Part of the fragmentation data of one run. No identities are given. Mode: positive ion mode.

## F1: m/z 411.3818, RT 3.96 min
<peak_mz>59.0647 116.9714 149.0229 150.0216 150.0269 152.9875 167.0308 195.0341 195.0493 217.0179 293.0016 311.0261 336.2990 352.2946 393.3333 393.3767 394.2267 394.2529</peak_mz>
<ab>8 7 39 9 8 5 9 39 13 100 14 5 8 10 18 6 15 13</ab>

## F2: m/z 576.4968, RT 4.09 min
<peak_mz>133.0867 137.1320 187.1483 261.2246 279.2312 315.2395 375.3247 411.3312 447.3499 479.0782 501.3203 520.0934 523.4515 531.2771 541.4630 559.3813 559.4711 576.4924</peak_mz>
<ab>3 4 3 4 60 3 4 5 7 4 3 4 9 4 12 4 100 72</ab>

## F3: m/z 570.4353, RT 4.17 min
<peak_mz>89.0588 133.0663 133.0875 177.0906 245.2278 255.2296 263.2377 273.2430 371.2097 489.4684 499.4377 499.4576 507.4765 517.4646 535.4724 553.4149 553.4827 570.4411</peak_mz>
<ab>1 6 2 51 3 3 2 2 10 16 2 2 4 17 12 7 15 100</ab>

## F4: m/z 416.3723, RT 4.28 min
<peak_mz>57.0719 59.0652 119.0957 129.0539 151.1002 199.0673 299.1591 299.1658 303.0898 316.1441 360.2833 381.3077 399.1848 399.2383 399.2541 399.3295 416.3720</peak_mz>
<ab>1 2 5 2 2 12 2 8 3 1 4 4 3 14 41 20 100</ab>

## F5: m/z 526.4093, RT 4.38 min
<peak_mz>59.0512 59.0631 89.0615 133.0630 133.0856 177.0909 195.0343 327.1839 327.2014 381.3283 405.9368 405.9595 406.2198 509.3689 509.3940 509.4476</peak_mz>
<ab>2 6 5 13 10 100 4 23 33 5 4 4 3 3 21 3</ab>

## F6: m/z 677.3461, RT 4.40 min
<peak_mz>59.0611 59.0675 259.0638 319.1878 337.1973 493.5662 617.1942 617.2047 617.4177 617.4475 617.4619 659.1921 677.3538</peak_mz>
<ab>4 6 1 3 2 6 8 3 16 10 3 7 100</ab>

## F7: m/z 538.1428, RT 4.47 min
<peak_mz>147.0681 207.0312 209.0157 223.0608 225.0412 281.0493 281.0713 283.0422 297.0804 299.0615 326.9707 397.3692 413.8437 503.1007 505.0970 521.1216 521.3047 538.1442</peak_mz>
<ab>7 39 5 100 12 78 6 3 20 28 5 5 4 4 6 35 5 41</ab>

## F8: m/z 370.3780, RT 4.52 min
<peak_mz>59.0626 101.0588 195.0399 208.1727 227.1281 308.2643 312.3282 317.3199 324.3254 325.2791 325.3283 352.3135 353.1973 353.2606 353.3109 353.3252 353.3440 370.3817</peak_mz>
<ab>72 5 5 5 7 6 8 6 28 10 99 6 11 8 6 5 18 100</ab>

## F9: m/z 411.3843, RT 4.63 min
<peak_mz>57.0775 59.0605 67.0571 81.0683 107.0837 109.1023 116.9677 127.1103 149.0216 150.0267 195.0355 217.0166 267.2703 292.9994 393.3717 394.2241 394.2394 411.3810</peak_mz>
<ab>4 5 9 5 7 85 10 21 17 12 26 100 14 4 47 7 9 94</ab>

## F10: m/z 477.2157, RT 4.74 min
<peak_mz>147.0219 159.0791 193.0375 205.0458 213.1682 215.1448 223.0505 243.1772 271.2044 279.1136 281.1293 287.0281 297.1264 305.0300 335.1769 343.0845 361.0964 417.1602</peak_mz>
<ab>3 3 3 3 6 13 27 8 22 30 3 4 4 16 73 4 46 100</ab>

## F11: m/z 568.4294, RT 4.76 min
<peak_mz>119.0839 155.0820 197.1368 224.0598 226.0627 246.2101 265.1749 336.1769 338.2628 456.1334 476.3641 497.4424 511.1750 512.1646 512.1926 533.4504 550.3846 568.4301</peak_mz>
<ab>2 1 1 1 2 2 1 3 8 2 8 3 4 3 11 10 8 100</ab>

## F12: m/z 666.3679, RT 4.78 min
<peak_mz>335.1766 433.1508 453.1226 509.1833 565.2430 621.3077 666.3652</peak_mz>
<ab>2 3 3 11 11 100 93</ab>

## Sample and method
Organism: Homo sapiens
Material: serum
Method: positive mode
Time: 3 months
Treatment: aromatase inhibitor therapy
Clinical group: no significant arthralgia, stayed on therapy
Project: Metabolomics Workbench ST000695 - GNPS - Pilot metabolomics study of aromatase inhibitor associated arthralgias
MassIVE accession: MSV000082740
